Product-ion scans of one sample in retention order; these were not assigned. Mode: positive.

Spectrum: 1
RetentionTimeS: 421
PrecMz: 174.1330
data:
  - [91.057, 21]
  - [115.058, 15]
  - [117.061, 48]
  - [118.068, 18]
  - [130.069, 58]
  - [132.084, 16]
  - [143.076, 23]
  - [144.084, 100]
  - [145.089, 16]
  - [158.100, 46]

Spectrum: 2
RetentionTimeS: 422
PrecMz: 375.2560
data:
  - [137.103, 9]
  - [194.008, 10]
  - [221.125, 8]
  - [223.959, 13]
  - [269.003, 11]
  - [306.226, 8]
  - [320.169, 9]
  - [330.946, 16]
  - [345.097, 17]
  - [375.260, 100]

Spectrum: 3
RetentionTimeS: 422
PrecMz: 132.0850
data:
  - [64.042, 11]
  - [77.042, 12]
  - [89.041, 52]
  - [90.052, 24]
  - [91.056, 10]
  - [93.056, 7]
  - [103.054, 6]
  - [115.061, 7]
  - [117.060, 100]
  - [130.069, 12]

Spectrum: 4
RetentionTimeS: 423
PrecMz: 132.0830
data:
  - [77.040, 9]
  - [79.057, 10]
  - [89.042, 61]
  - [90.048, 28]
  - [91.057, 8]
  - [105.069, 9]
  - [117.062, 100]
  - [118.065, 13]
  - [130.057, 12]
  - [130.070, 27]

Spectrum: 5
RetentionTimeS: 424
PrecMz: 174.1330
data:
  - [91.057, 19]
  - [115.057, 16]
  - [117.061, 49]
  - [118.068, 21]
  - [130.068, 62]
  - [132.084, 16]
  - [143.076, 21]
  - [144.084, 100]
  - [145.089, 18]
  - [158.100, 49]

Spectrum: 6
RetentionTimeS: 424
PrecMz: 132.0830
data:
  - [77.043, 8]
  - [89.042, 46]
  - [90.049, 28]
  - [103.057, 11]
  - [115.053, 11]
  - [117.061, 100]
  - [118.066, 5]
  - [130.068, 14]
  - [132.079, 12]

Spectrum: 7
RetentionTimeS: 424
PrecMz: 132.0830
data:
  - [77.041, 12]
  - [89.043, 23]
  - [90.048, 16]
  - [91.057, 13]
  - [103.059, 10]
  - [104.062, 7]
  - [117.060, 100]
  - [119.036, 6]
  - [130.068, 12]

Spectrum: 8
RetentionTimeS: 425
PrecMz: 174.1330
data:
  - [91.057, 19]
  - [115.057, 17]
  - [117.061, 46]
  - [118.067, 17]
  - [130.068, 48]
  - [132.083, 20]
  - [143.076, 23]
  - [144.083, 100]
  - [145.089, 15]
  - [158.099, 37]

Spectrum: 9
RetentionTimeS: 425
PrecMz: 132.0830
data:
  - [77.043, 9]
  - [89.041, 38]
  - [90.050, 26]
  - [103.052, 11]
  - [117.060, 100]
  - [118.063, 7]
  - [119.046, 8]
  - [126.960, 9]
  - [130.069, 26]
  - [132.084, 13]

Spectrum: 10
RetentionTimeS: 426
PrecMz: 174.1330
data:
  - [91.056, 38]
  - [115.058, 18]
  - [117.061, 55]
  - [118.067, 23]
  - [130.069, 56]
  - [132.084, 25]
  - [143.077, 23]
  - [144.084, 100]
  - [145.090, 19]
  - [158.100, 47]

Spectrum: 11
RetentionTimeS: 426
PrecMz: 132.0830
data:
  - [89.040, 23]
  - [90.048, 35]
  - [92.031, 8]
  - [93.059, 9]
  - [115.055, 10]
  - [117.061, 100]
  - [119.044, 23]
  - [126.959, 7]
  - [130.068, 28]
  - [132.086, 16]

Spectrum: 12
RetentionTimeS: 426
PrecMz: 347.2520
data:
  - [118.068, 7]
  - [132.084, 27]
  - [144.084, 10]
  - [145.090, 6]
  - [158.099, 14]
  - [159.107, 9]
  - [174.131, 100]
  - [175.135, 9]
  - [317.205, 7]
  - [347.253, 10]

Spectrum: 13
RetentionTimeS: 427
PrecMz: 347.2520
data:
  - [118.068, 7]
  - [132.084, 28]
  - [144.084, 12]
  - [145.091, 6]
  - [158.101, 10]
  - [159.108, 10]
  - [174.132, 100]
  - [175.134, 11]
  - [317.208, 7]
  - [347.255, 7]

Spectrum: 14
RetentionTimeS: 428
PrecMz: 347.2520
data:
  - [118.068, 7]
  - [132.084, 29]
  - [144.085, 7]
  - [145.092, 5]
  - [158.099, 10]
  - [159.108, 10]
  - [174.132, 100]
  - [175.135, 9]
  - [317.204, 6]
  - [347.254, 7]

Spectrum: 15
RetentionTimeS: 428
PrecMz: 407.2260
data:
  - [93.073, 10]
  - [95.087, 9]
  - [121.107, 12]
  - [135.118, 12]
  - [145.070, 13]
  - [188.086, 27]
  - [191.111, 7]
  - [203.111, 100]
  - [204.121, 12]
  - [407.223, 28]

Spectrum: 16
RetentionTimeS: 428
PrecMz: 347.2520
data:
  - [118.068, 8]
  - [132.083, 28]
  - [144.085, 10]
  - [145.092, 7]
  - [158.098, 11]
  - [159.108, 12]
  - [174.131, 100]
  - [175.135, 8]
  - [317.205, 10]
  - [347.255, 10]

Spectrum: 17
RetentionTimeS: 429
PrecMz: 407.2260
data:
  - [95.084, 10]
  - [107.092, 8]
  - [123.125, 7]
  - [135.120, 12]
  - [143.091, 13]
  - [145.072, 11]
  - [188.084, 21]
  - [203.110, 100]
  - [363.216, 10]
  - [407.220, 51]

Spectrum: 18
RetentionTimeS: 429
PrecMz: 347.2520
data:
  - [118.067, 6]
  - [132.083, 18]
  - [144.084, 10]
  - [145.093, 6]
  - [158.100, 12]
  - [159.108, 8]
  - [174.131, 100]
  - [175.135, 9]
  - [317.208, 5]

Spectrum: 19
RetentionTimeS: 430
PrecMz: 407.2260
data:
  - [77.041, 15]
  - [121.103, 14]
  - [173.058, 14]
  - [174.080, 12]
  - [174.132, 11]
  - [184.113, 20]
  - [188.087, 30]
  - [203.110, 100]
  - [204.116, 16]
  - [407.225, 24]

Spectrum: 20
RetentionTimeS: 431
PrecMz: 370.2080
data:
  - [121.032, 7]
  - [149.026, 100]
  - [150.031, 4]
  - [211.068, 9]
  - [212.073, 14]
  - [238.054, 29]
  - [239.060, 6]
  - [240.068, 13]

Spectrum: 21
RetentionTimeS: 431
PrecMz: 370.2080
data:
  - [121.031, 8]
  - [149.027, 100]
  - [150.030, 5]
  - [211.066, 5]
  - [212.075, 16]
  - [238.054, 23]
  - [239.060, 4]
  - [240.071, 15]

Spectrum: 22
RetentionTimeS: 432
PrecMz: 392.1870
data:
  - [67.063, 21]
  - [77.043, 20]
  - [105.036, 100]
  - [106.040, 22]
  - [158.103, 13]
  - [174.101, 11]
  - [174.128, 22]
  - [189.091, 11]
  - [329.204, 32]
  - [381.668, 12]

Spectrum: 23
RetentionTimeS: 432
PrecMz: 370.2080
data:
  - [121.031, 11]
  - [149.027, 100]
  - [150.030, 7]
  - [211.065, 8]
  - [212.075, 14]
  - [238.054, 22]
  - [240.070, 16]

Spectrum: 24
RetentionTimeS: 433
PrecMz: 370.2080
data:
  - [121.032, 7]
  - [149.027, 100]
  - [150.031, 5]
  - [211.067, 9]
  - [212.074, 20]
  - [238.053, 32]
  - [239.059, 6]
  - [240.069, 21]

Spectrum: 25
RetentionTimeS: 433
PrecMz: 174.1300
data:
  - [77.040, 26]
  - [91.057, 59]
  - [115.059, 17]
  - [117.061, 70]
  - [118.070, 29]
  - [130.068, 63]
  - [143.077, 19]
  - [144.084, 100]
  - [145.092, 28]
  - [158.100, 34]

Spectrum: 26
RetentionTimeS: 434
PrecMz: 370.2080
data:
  - [121.031, 11]
  - [149.027, 100]
  - [150.030, 5]
  - [198.059, 4]
  - [211.067, 6]
  - [212.074, 16]
  - [238.054, 25]
  - [239.060, 4]
  - [240.069, 15]

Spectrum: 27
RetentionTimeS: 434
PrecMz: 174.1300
data:
  - [91.058, 21]
  - [115.058, 16]
  - [117.062, 38]
  - [118.067, 14]
  - [130.068, 50]
  - [132.083, 18]
  - [143.076, 26]
  - [144.083, 100]
  - [145.088, 13]
  - [158.100, 39]

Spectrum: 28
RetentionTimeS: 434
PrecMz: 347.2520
data:
  - [118.068, 9]
  - [132.084, 27]
  - [144.084, 10]
  - [145.090, 6]
  - [158.099, 11]
  - [159.105, 9]
  - [174.131, 100]
  - [175.134, 9]
  - [317.206, 6]
  - [347.253, 8]

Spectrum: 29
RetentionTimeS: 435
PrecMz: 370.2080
data:
  - [121.029, 10]
  - [136.044, 5]
  - [149.026, 100]
  - [150.029, 7]
  - [211.067, 5]
  - [212.074, 20]
  - [238.054, 29]
  - [239.054, 5]
  - [240.071, 22]

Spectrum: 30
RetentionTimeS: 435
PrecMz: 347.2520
data:
  - [118.068, 8]
  - [132.084, 29]
  - [144.084, 11]
  - [145.091, 8]
  - [158.100, 12]
  - [159.107, 10]
  - [174.131, 100]
  - [175.135, 12]
  - [317.208, 8]
  - [347.253, 8]

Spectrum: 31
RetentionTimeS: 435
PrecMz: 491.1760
data:
  - [79.059, 8]
  - [132.082, 19]
  - [151.116, 16]
  - [157.106, 13]
  - [159.104, 10]
  - [174.132, 100]
  - [196.107, 8]
  - [226.019, 14]
  - [252.160, 10]
  - [347.253, 8]

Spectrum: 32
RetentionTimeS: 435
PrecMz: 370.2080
data:
  - [121.031, 9]
  - [149.027, 100]
  - [150.027, 6]
  - [211.067, 6]
  - [212.075, 14]
  - [238.053, 25]
  - [239.058, 6]
  - [240.072, 13]

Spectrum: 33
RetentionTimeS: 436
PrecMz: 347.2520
data:
  - [118.067, 9]
  - [132.084, 30]
  - [144.084, 13]
  - [145.091, 7]
  - [158.100, 13]
  - [159.107, 9]
  - [174.131, 100]
  - [175.134, 12]
  - [317.204, 9]
  - [347.254, 10]

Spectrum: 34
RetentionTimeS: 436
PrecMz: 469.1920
data:
  - [121.032, 14]
  - [149.027, 100]
  - [150.031, 5]
  - [235.102, 14]
  - [297.042, 9]
  - [383.119, 9]

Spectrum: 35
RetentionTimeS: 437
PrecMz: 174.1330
data:
  - [91.057, 21]
  - [115.057, 17]
  - [117.061, 50]
  - [118.068, 22]
  - [130.068, 52]
  - [132.083, 15]
  - [143.076, 26]
  - [144.084, 100]
  - [145.089, 14]
  - [158.100, 45]

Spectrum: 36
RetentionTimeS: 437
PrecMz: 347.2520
data:
  - [118.068, 9]
  - [132.084, 35]
  - [144.084, 11]
  - [145.091, 8]
  - [158.100, 15]
  - [159.107, 10]
  - [174.131, 100]
  - [175.135, 13]
  - [317.206, 9]
  - [347.254, 11]

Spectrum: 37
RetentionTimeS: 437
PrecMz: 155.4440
data:
  - [77.040, 8]
  - [89.042, 9]
  - [91.056, 10]
  - [115.056, 100]
  - [116.056, 11]
  - [117.062, 8]
  - [127.061, 8]
  - [130.071, 9]
  - [143.076, 63]
  - [144.082, 12]

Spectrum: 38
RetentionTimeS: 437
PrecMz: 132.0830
data:
  - [77.041, 17]
  - [89.040, 41]
  - [90.050, 16]
  - [91.057, 11]
  - [105.075, 6]
  - [117.061, 100]
  - [118.065, 6]
  - [119.040, 8]
  - [130.067, 26]
  - [132.082, 12]

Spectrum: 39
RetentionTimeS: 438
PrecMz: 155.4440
data:
  - [91.058, 28]
  - [115.056, 100]
  - [116.063, 23]
  - [117.057, 11]
  - [127.058, 29]
  - [128.063, 19]
  - [130.068, 10]
  - [142.068, 27]
  - [143.075, 95]
  - [144.086, 14]

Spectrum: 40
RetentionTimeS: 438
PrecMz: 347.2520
data:
  - [118.068, 8]
  - [132.084, 32]
  - [144.084, 12]
  - [145.092, 7]
  - [158.100, 13]
  - [159.107, 10]
  - [174.131, 100]
  - [175.135, 11]
  - [317.206, 8]
  - [347.253, 11]

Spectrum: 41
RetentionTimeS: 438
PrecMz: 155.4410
data:
  - [89.042, 17]
  - [91.055, 38]
  - [115.057, 80]
  - [116.065, 22]
  - [127.058, 34]
  - [128.059, 28]
  - [141.066, 15]
  - [142.072, 26]
  - [143.076, 100]
  - [144.083, 11]

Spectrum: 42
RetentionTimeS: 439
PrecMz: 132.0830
data:
  - [89.041, 46]
  - [90.049, 33]
  - [91.059, 22]
  - [92.029, 8]
  - [93.063, 8]
  - [105.075, 15]
  - [106.067, 19]
  - [115.059, 16]
  - [117.062, 100]
  - [130.069, 23]

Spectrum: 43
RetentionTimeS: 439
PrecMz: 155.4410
data:
  - [90.047, 12]
  - [91.047, 14]
  - [91.058, 28]
  - [115.056, 100]
  - [116.059, 15]
  - [127.055, 22]
  - [128.064, 18]
  - [141.076, 23]
  - [142.068, 18]
  - [143.077, 39]

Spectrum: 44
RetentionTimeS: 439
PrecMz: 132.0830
data:
  - [77.044, 31]
  - [89.042, 52]
  - [90.050, 12]
  - [103.059, 17]
  - [105.074, 14]
  - [115.058, 13]
  - [117.061, 100]
  - [119.038, 12]
  - [130.072, 27]
  - [132.086, 22]

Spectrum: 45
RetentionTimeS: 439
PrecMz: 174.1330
data:
  - [91.057, 22]
  - [115.056, 12]
  - [117.061, 42]
  - [118.068, 19]
  - [130.068, 50]
  - [132.084, 22]
  - [143.077, 22]
  - [144.084, 100]
  - [145.090, 14]
  - [158.100, 40]

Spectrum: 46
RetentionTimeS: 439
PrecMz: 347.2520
data:
  - [118.068, 10]
  - [132.084, 31]
  - [144.084, 10]
  - [145.091, 7]
  - [158.100, 11]
  - [159.107, 10]
  - [174.132, 100]
  - [175.135, 11]
  - [317.206, 9]
  - [347.253, 11]

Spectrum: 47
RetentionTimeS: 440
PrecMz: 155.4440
data:
  - [89.042, 21]
  - [91.057, 27]
  - [103.057, 12]
  - [115.057, 63]
  - [127.057, 30]
  - [128.066, 11]
  - [129.072, 13]
  - [141.063, 20]
  - [143.076, 100]
  - [144.079, 32]

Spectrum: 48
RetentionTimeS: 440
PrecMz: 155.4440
data:
  - [89.041, 26]
  - [91.057, 19]
  - [114.050, 18]
  - [115.057, 73]
  - [116.061, 26]
  - [117.062, 12]
  - [128.068, 29]
  - [141.078, 8]
  - [143.078, 100]
  - [144.074, 8]

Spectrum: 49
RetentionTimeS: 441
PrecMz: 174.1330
data:
  - [91.056, 22]
  - [115.057, 15]
  - [117.060, 45]
  - [118.068, 18]
  - [130.067, 58]
  - [131.074, 15]
  - [143.077, 21]
  - [144.084, 100]
  - [145.091, 14]
  - [158.100, 43]

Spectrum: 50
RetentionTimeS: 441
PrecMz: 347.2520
data:
  - [118.068, 7]
  - [132.084, 25]
  - [144.084, 9]
  - [145.090, 7]
  - [158.100, 10]
  - [159.107, 9]
  - [174.132, 100]
  - [175.134, 9]
  - [317.206, 7]
  - [347.254, 8]

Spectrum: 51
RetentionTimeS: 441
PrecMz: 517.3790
data:
  - [132.084, 7]
  - [174.131, 100]
  - [517.378, 79]

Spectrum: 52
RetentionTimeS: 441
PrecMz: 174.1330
data:
  - [91.057, 54]
  - [115.057, 17]
  - [117.060, 51]
  - [118.068, 26]
  - [130.068, 64]
  - [132.084, 22]
  - [143.076, 24]
  - [144.084, 100]
  - [145.092, 14]
  - [158.099, 52]

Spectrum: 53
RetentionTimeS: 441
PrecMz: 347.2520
data:
  - [118.068, 5]
  - [132.084, 27]
  - [144.084, 11]
  - [145.091, 6]
  - [158.100, 11]
  - [159.108, 7]
  - [174.131, 100]
  - [175.135, 9]
  - [317.206, 9]
  - [347.254, 6]

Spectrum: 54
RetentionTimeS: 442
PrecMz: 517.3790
data:
  - [132.083, 5]
  - [174.131, 54]
  - [517.378, 100]

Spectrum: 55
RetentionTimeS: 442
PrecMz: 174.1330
data:
  - [91.059, 30]
  - [115.057, 14]
  - [117.060, 42]
  - [118.066, 21]
  - [130.068, 53]
  - [132.084, 14]
  - [143.076, 25]
  - [144.084, 100]
  - [145.089, 23]
  - [158.101, 55]

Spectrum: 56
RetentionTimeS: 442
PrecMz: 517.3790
data:
  - [132.084, 3]
  - [174.132, 32]
  - [517.378, 100]

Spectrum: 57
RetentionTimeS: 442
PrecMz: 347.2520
data:
  - [118.067, 8]
  - [132.084, 29]
  - [144.084, 11]
  - [145.090, 7]
  - [158.100, 10]
  - [159.107, 8]
  - [174.132, 100]
  - [175.137, 12]
  - [317.208, 6]
  - [347.254, 7]

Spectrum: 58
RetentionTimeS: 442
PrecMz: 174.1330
data:
  - [91.058, 31]
  - [106.067, 15]
  - [117.061, 52]
  - [118.068, 21]
  - [130.069, 63]
  - [132.083, 24]
  - [143.076, 23]
  - [144.084, 100]
  - [145.088, 15]
  - [158.099, 40]

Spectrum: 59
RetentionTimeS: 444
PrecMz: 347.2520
data:
  - [118.067, 7]
  - [132.084, 29]
  - [134.099, 6]
  - [144.083, 12]
  - [158.099, 13]
  - [159.108, 9]
  - [174.131, 100]
  - [175.135, 9]
  - [317.206, 9]
  - [347.252, 9]

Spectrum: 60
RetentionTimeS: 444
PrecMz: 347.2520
data:
  - [117.060, 9]
  - [118.068, 6]
  - [132.083, 39]
  - [144.085, 13]
  - [145.090, 11]
  - [158.099, 17]
  - [159.109, 7]
  - [174.131, 100]
  - [317.200, 12]
  - [347.254, 6]

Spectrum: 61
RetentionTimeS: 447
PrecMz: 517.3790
data:
  - [119.089, 1]
  - [132.086, 2]
  - [145.091, 1]
  - [174.132, 12]
  - [253.165, 1]
  - [326.190, 1]
  - [416.221, 1]
  - [517.376, 100]

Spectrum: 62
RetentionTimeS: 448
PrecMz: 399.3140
data:
  - [82.067, 7]
  - [91.057, 5]
  - [117.067, 6]
  - [134.096, 5]
  - [135.017, 6]
  - [160.119, 4]
  - [318.224, 6]
  - [372.258, 12]
  - [387.279, 5]
  - [399.315, 100]

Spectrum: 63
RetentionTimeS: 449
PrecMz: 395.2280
data:
  - [153.112, 10]
  - [157.088, 7]
  - [175.136, 8]
  - [192.099, 5]
  - [193.944, 8]
  - [224.105, 7]
  - [229.018, 7]
  - [280.712, 10]
  - [344.240, 6]
  - [395.226, 100]

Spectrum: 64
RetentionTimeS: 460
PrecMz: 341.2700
data:
  - [172.115, 10]
  - [174.135, 7]
  - [177.110, 8]
  - [195.907, 6]
  - [199.138, 10]
  - [237.230, 6]
  - [283.264, 6]
  - [325.179, 7]
  - [339.188, 7]
  - [341.270, 100]

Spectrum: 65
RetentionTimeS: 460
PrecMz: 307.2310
data:
  - [95.052, 11]
  - [105.073, 20]
  - [109.068, 100]
  - [121.068, 13]
  - [135.049, 12]
  - [161.099, 11]
  - [209.880, 16]
  - [238.024, 28]
  - [240.023, 17]
  - [258.974, 20]

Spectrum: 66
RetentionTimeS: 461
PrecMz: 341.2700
data:
  - [142.080, 12]
  - [158.102, 40]
  - [159.121, 11]
  - [174.123, 7]
  - [186.095, 9]
  - [200.149, 17]
  - [201.147, 7]
  - [308.227, 7]
  - [329.218, 7]
  - [341.273, 100]

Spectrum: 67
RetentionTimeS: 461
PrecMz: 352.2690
data:
  - [95.089, 24]
  - [121.104, 19]
  - [123.084, 11]
  - [137.135, 10]
  - [174.130, 7]
  - [264.178, 9]
  - [279.203, 24]
  - [280.210, 7]
  - [294.226, 27]
  - [352.269, 100]

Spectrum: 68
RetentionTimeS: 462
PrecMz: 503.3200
data:
  - [59.995, 11]
  - [88.024, 27]
  - [112.076, 8]
  - [116.056, 100]
  - [117.056, 14]
  - [145.942, 9]
  - [226.086, 8]
  - [271.167, 10]
  - [389.248, 15]
  - [503.320, 41]

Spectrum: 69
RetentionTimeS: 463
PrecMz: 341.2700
data:
  - [153.112, 18]
  - [157.090, 15]
  - [158.099, 100]
  - [159.101, 45]
  - [160.114, 12]
  - [172.111, 14]
  - [177.969, 18]
  - [198.134, 13]
  - [230.248, 14]
  - [341.271, 33]

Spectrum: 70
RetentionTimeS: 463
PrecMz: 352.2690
data:
  - [95.087, 39]
  - [121.103, 18]
  - [123.083, 14]
  - [137.135, 9]
  - [174.131, 8]
  - [264.182, 9]
  - [279.202, 20]
  - [280.213, 8]
  - [294.225, 28]
  - [352.268, 100]

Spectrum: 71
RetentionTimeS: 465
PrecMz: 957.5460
data:
  - [155.075, 1]
  - [199.099, 1]
  - [200.103, 2]
  - [243.125, 1]
  - [331.174, 1]
  - [419.230, 1]
  - [507.283, 1]
  - [523.273, 1]
  - [524.277, 1]
  - [957.543, 100]

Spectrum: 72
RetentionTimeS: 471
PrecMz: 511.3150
data:
  - [199.139, 95]
  - [214.163, 86]
  - [215.166, 14]
  - [264.128, 52]
  - [279.153, 75]
  - [280.156, 13]
  - [436.245, 23]
  - [437.248, 27]
  - [452.278, 100]
  - [453.276, 36]

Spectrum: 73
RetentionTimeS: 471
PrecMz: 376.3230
data:
  - [158.101, 100]
  - [174.134, 9]
  - [184.109, 7]
  - [185.121, 8]
  - [301.178, 14]
  - [316.195, 10]
  - [331.222, 67]
  - [332.215, 14]
  - [332.237, 24]
  - [333.218, 10]

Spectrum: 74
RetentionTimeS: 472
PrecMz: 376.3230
data:
  - [143.074, 10]
  - [144.081, 11]
  - [158.101, 84]
  - [159.105, 13]
  - [171.104, 24]
  - [200.156, 12]
  - [224.145, 9]
  - [301.177, 10]
  - [331.224, 100]
  - [332.221, 20]

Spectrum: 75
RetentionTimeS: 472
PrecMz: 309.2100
data:
  - [77.044, 11]
  - [105.071, 13]
  - [118.080, 16]
  - [135.047, 100]
  - [146.076, 12]
  - [161.098, 60]
  - [162.099, 26]
  - [209.878, 47]
  - [210.877, 12]
  - [251.150, 12]

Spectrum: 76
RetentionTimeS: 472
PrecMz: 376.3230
data:
  - [97.108, 9]
  - [158.101, 100]
  - [159.103, 15]
  - [162.950, 8]
  - [174.131, 12]
  - [199.139, 14]
  - [301.178, 16]
  - [315.191, 14]
  - [331.222, 59]
  - [332.230, 13]

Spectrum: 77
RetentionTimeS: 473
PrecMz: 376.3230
data:
  - [93.072, 14]
  - [143.077, 18]
  - [158.100, 56]
  - [171.124, 21]
  - [274.165, 11]
  - [301.177, 11]
  - [302.162, 10]
  - [316.191, 10]
  - [331.219, 100]
  - [332.226, 10]

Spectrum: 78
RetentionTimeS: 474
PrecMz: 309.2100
data:
  - [91.058, 28]
  - [105.072, 23]
  - [107.053, 36]
  - [118.080, 17]
  - [135.048, 100]
  - [136.049, 18]
  - [146.074, 31]
  - [161.099, 98]
  - [209.878, 20]
  - [227.883, 21]

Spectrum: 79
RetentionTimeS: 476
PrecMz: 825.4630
data:
  - [111.044, 1]
  - [156.076, 2]
  - [199.097, 4]
  - [215.093, 2]
  - [227.129, 2]
  - [271.154, 2]
  - [287.150, 4]
  - [375.203, 3]
  - [391.184, 2]
  - [825.461, 100]

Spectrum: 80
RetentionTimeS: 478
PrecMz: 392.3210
data:
  - [167.996, 27]
  - [174.135, 11]
  - [216.990, 10]
  - [219.001, 10]
  - [250.978, 48]
  - [290.998, 16]
  - [293.085, 12]
  - [376.099, 100]
  - [376.129, 16]
  - [377.098, 15]

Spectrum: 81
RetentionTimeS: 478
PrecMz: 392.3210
data:
  - [124.023, 9]
  - [168.002, 22]
  - [206.993, 7]
  - [250.974, 13]
  - [253.009, 14]
  - [292.094, 6]
  - [303.195, 5]
  - [376.102, 100]
  - [377.099, 15]
  - [392.321, 8]

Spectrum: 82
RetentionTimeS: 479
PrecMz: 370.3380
data:
  - [70.068, 11]
  - [88.079, 62]
  - [106.089, 100]
  - [107.091, 6]
  - [309.284, 11]
  - [352.320, 5]

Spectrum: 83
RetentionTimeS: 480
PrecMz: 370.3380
data:
  - [70.068, 8]
  - [88.079, 53]
  - [106.089, 100]
  - [107.089, 5]
  - [309.284, 11]
  - [352.324, 4]

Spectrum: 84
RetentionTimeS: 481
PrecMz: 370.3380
data:
  - [70.068, 11]
  - [88.079, 59]
  - [93.073, 5]
  - [95.089, 6]
  - [106.090, 100]
  - [107.089, 6]
  - [309.286, 8]
  - [352.329, 12]

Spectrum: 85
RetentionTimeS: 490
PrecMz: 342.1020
data:
  - [91.057, 11]
  - [105.073, 20]
  - [117.073, 24]
  - [118.079, 16]
  - [119.089, 15]
  - [132.095, 26]
  - [146.077, 14]
  - [147.121, 16]
  - [161.100, 100]
  - [179.996, 12]

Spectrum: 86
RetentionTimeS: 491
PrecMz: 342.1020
data:
  - [105.073, 16]
  - [117.072, 30]
  - [118.080, 13]
  - [119.088, 15]
  - [132.096, 25]
  - [136.023, 14]
  - [146.075, 17]
  - [147.120, 18]
  - [161.099, 100]
  - [179.997, 12]

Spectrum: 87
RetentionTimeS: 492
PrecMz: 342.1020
data:
  - [91.057, 15]
  - [105.072, 21]
  - [117.072, 37]
  - [118.080, 14]
  - [119.089, 40]
  - [132.096, 30]
  - [136.023, 16]
  - [147.119, 15]
  - [161.101, 100]
  - [179.996, 19]

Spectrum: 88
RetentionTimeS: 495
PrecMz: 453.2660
data:
  - [90.029, 5]
  - [97.067, 7]
  - [136.060, 3]
  - [160.991, 15]
  - [192.070, 4]
  - [248.934, 3]
  - [250.181, 5]
  - [371.166, 3]
  - [402.127, 4]
  - [453.267, 100]

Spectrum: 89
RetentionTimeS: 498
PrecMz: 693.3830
data:
  - [112.055, 4]
  - [136.061, 5]
  - [140.079, 3]
  - [142.064, 5]
  - [155.071, 13]
  - [171.066, 11]
  - [215.091, 5]
  - [243.125, 9]
  - [259.122, 5]
  - [693.384, 100]

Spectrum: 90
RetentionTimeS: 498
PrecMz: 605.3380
data:
  - [98.038, 9]
  - [112.055, 8]
  - [142.063, 9]
  - [171.064, 13]
  - [367.171, 6]
  - [395.193, 7]
  - [409.213, 8]
  - [413.197, 24]
  - [428.209, 6]
  - [605.329, 100]

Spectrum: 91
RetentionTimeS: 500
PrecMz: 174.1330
data:
  - [91.057, 50]
  - [115.059, 25]
  - [117.060, 63]
  - [118.068, 24]
  - [130.070, 49]
  - [132.089, 17]
  - [143.077, 31]
  - [144.084, 100]
  - [145.093, 16]
  - [158.099, 53]

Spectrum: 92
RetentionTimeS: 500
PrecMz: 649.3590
data:
  - [98.038, 4]
  - [111.046, 8]
  - [127.041, 11]
  - [156.079, 10]
  - [186.092, 5]
  - [199.100, 7]
  - [215.095, 6]
  - [428.218, 3]
  - [529.270, 4]
  - [649.357, 100]

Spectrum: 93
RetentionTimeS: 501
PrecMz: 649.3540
data:
  - [98.038, 7]
  - [111.045, 20]
  - [127.037, 14]
  - [156.080, 14]
  - [171.070, 6]
  - [199.101, 14]
  - [215.092, 13]
  - [545.306, 8]
  - [595.747, 7]
  - [649.357, 100]

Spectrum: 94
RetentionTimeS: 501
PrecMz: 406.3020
data:
  - [108.084, 57]
  - [120.083, 78]
  - [162.132, 100]
  - [174.131, 42]
  - [208.130, 63]
  - [250.183, 36]
  - [276.202, 59]
  - [306.245, 28]
  - [360.296, 37]
  - [406.300, 81]

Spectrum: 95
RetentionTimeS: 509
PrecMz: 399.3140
data:
  - [108.085, 6]
  - [135.124, 5]
  - [137.068, 6]
  - [150.011, 11]
  - [154.050, 6]
  - [165.129, 5]
  - [200.058, 7]
  - [214.168, 16]
  - [222.202, 5]
  - [399.316, 100]

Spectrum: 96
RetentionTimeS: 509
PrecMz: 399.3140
data:
  - [105.074, 8]
  - [107.089, 5]
  - [125.099, 12]
  - [149.029, 8]
  - [155.091, 5]
  - [184.073, 11]
  - [185.125, 6]
  - [223.133, 13]
  - [366.429, 5]
  - [399.313, 100]

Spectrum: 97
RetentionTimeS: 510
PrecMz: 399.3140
data:
  - [100.071, 7]
  - [130.069, 6]
  - [158.098, 8]
  - [174.128, 8]
  - [177.062, 7]
  - [185.091, 6]
  - [195.155, 6]
  - [295.316, 10]
  - [321.322, 7]
  - [399.314, 100]

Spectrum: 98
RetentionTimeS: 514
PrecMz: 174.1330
data:
  - [77.041, 32]
  - [79.057, 15]
  - [91.057, 55]
  - [117.063, 54]
  - [118.068, 45]
  - [130.068, 50]
  - [141.071, 19]
  - [143.077, 33]
  - [144.084, 100]
  - [158.097, 50]

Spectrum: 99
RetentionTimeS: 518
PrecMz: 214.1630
data:
  - [130.069, 25]
  - [143.077, 51]
  - [144.083, 25]
  - [157.092, 23]
  - [158.100, 56]
  - [170.099, 22]
  - [184.117, 39]
  - [185.120, 17]
  - [198.132, 100]
  - [199.140, 21]

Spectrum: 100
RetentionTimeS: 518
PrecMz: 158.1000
data:
  - [91.054, 38]
  - [115.058, 100]
  - [116.067, 11]
  - [117.061, 26]
  - [130.073, 12]
  - [141.068, 23]
  - [142.070, 20]
  - [143.076, 98]
  - [144.075, 18]
  - [158.100, 66]

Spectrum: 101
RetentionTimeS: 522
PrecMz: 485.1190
data:
  - [168.010, 26]
  - [170.123, 40]
  - [174.129, 29]
  - [219.181, 27]
  - [264.178, 42]
  - [301.175, 31]
  - [377.300, 38]
  - [439.320, 27]
  - [441.432, 38]
  - [485.122, 100]

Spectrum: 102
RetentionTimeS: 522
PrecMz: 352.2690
data:
  - [95.088, 43]
  - [121.107, 17]
  - [123.083, 15]
  - [264.183, 13]
  - [279.198, 25]
  - [280.211, 15]
  - [294.228, 23]
  - [296.200, 20]
  - [322.211, 17]
  - [352.270, 100]

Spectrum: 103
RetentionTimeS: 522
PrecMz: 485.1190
data:
  - [97.075, 11]
  - [131.086, 15]
  - [136.067, 13]
  - [147.136, 39]
  - [150.093, 15]
  - [200.140, 13]
  - [222.096, 13]
  - [231.101, 13]
  - [343.058, 12]
  - [485.114, 100]

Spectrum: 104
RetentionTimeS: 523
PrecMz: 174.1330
data:
  - [77.040, 30]
  - [91.057, 49]
  - [106.065, 16]
  - [117.062, 57]
  - [118.067, 19]
  - [130.067, 80]
  - [143.075, 27]
  - [144.083, 100]
  - [145.093, 19]
  - [158.100, 54]

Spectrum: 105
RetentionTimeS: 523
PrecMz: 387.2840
data:
  - [184.118, 21]
  - [198.132, 28]
  - [199.139, 57]
  - [214.164, 100]
  - [215.166, 13]
  - [329.199, 9]
  - [355.223, 12]
  - [357.238, 37]
  - [358.242, 10]
  - [371.254, 24]

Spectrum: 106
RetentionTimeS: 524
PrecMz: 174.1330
data:
  - [77.042, 18]
  - [91.057, 39]
  - [117.059, 54]
  - [118.068, 21]
  - [130.068, 38]
  - [132.080, 34]
  - [143.076, 26]
  - [144.085, 100]
  - [145.089, 26]
  - [158.099, 34]

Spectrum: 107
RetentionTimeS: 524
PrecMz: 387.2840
data:
  - [184.115, 26]
  - [198.132, 40]
  - [199.139, 99]
  - [214.163, 100]
  - [355.221, 38]
  - [356.227, 37]
  - [357.235, 69]
  - [371.252, 39]
  - [372.257, 23]
  - [387.286, 24]

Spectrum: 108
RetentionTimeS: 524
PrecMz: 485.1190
data:
  - [171.114, 11]
  - [187.147, 18]
  - [188.067, 22]
  - [194.152, 16]
  - [215.162, 11]
  - [279.998, 9]
  - [312.222, 18]
  - [395.203, 15]
  - [445.284, 17]
  - [485.119, 100]

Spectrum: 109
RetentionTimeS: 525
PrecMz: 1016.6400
data:
  - [391.272, 3]
  - [594.355, 3]
  - [700.469, 5]
  - [707.437, 9]
  - [772.454, 8]
  - [773.455, 3]
  - [790.467, 3]
  - [903.550, 8]
  - [904.553, 2]
  - [1016.637, 100]

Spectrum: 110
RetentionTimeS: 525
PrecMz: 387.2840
data:
  - [184.117, 19]
  - [198.132, 40]
  - [199.139, 100]
  - [214.165, 53]
  - [342.215, 21]
  - [355.221, 31]
  - [356.230, 32]
  - [357.238, 92]
  - [371.253, 42]
  - [387.285, 25]

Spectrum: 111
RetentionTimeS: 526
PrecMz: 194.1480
data:
  - [115.057, 34]
  - [117.061, 59]
  - [130.068, 99]
  - [131.076, 41]
  - [143.076, 100]
  - [144.084, 69]
  - [156.084, 42]
  - [158.100, 85]
  - [170.100, 43]
  - [184.117, 68]

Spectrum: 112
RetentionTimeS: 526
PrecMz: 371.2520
data:
  - [339.189, 10]
  - [340.198, 17]
  - [341.205, 16]
  - [355.222, 100]
  - [356.228, 52]
  - [357.233, 8]
  - [371.253, 17]

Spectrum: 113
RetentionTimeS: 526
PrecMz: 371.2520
data:
  - [339.190, 10]
  - [340.198, 20]
  - [341.205, 14]
  - [355.222, 100]
  - [356.228, 55]
  - [357.232, 8]
  - [371.254, 17]

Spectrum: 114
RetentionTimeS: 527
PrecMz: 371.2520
data:
  - [339.190, 11]
  - [340.197, 17]
  - [341.205, 13]
  - [355.222, 100]
  - [356.228, 52]
  - [357.233, 9]
  - [371.254, 17]

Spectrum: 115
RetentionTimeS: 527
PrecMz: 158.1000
data:
  - [91.059, 16]
  - [115.057, 100]
  - [116.063, 21]
  - [117.064, 21]
  - [129.074, 9]
  - [130.070, 15]
  - [142.068, 23]
  - [143.076, 65]
  - [156.084, 15]
  - [158.099, 21]

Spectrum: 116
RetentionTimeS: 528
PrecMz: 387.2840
data:
  - [198.131, 52]
  - [199.139, 100]
  - [214.163, 40]
  - [342.213, 26]
  - [355.221, 34]
  - [356.228, 35]
  - [357.236, 97]
  - [358.240, 26]
  - [371.252, 49]
  - [387.284, 32]

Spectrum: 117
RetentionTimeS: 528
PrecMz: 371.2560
data:
  - [339.190, 11]
  - [340.197, 18]
  - [341.203, 17]
  - [355.222, 100]
  - [356.227, 53]
  - [357.231, 9]
  - [371.254, 18]

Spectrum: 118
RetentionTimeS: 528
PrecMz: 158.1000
data:
  - [91.057, 14]
  - [115.057, 100]
  - [116.064, 20]
  - [117.061, 14]
  - [128.060, 10]
  - [129.070, 11]
  - [130.068, 14]
  - [143.076, 70]
  - [156.083, 13]
  - [158.101, 12]

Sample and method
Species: Bacillus velezensis and Burkholderia glumae
Acquired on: Xevo G2 Q-Tof
Preparation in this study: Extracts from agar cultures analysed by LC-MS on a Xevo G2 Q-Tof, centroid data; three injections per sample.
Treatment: co-culture with B. glumae
Setting: co-culture zone, B. velezensis side
Dataset: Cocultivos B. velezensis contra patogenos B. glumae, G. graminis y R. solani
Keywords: coculture
Repository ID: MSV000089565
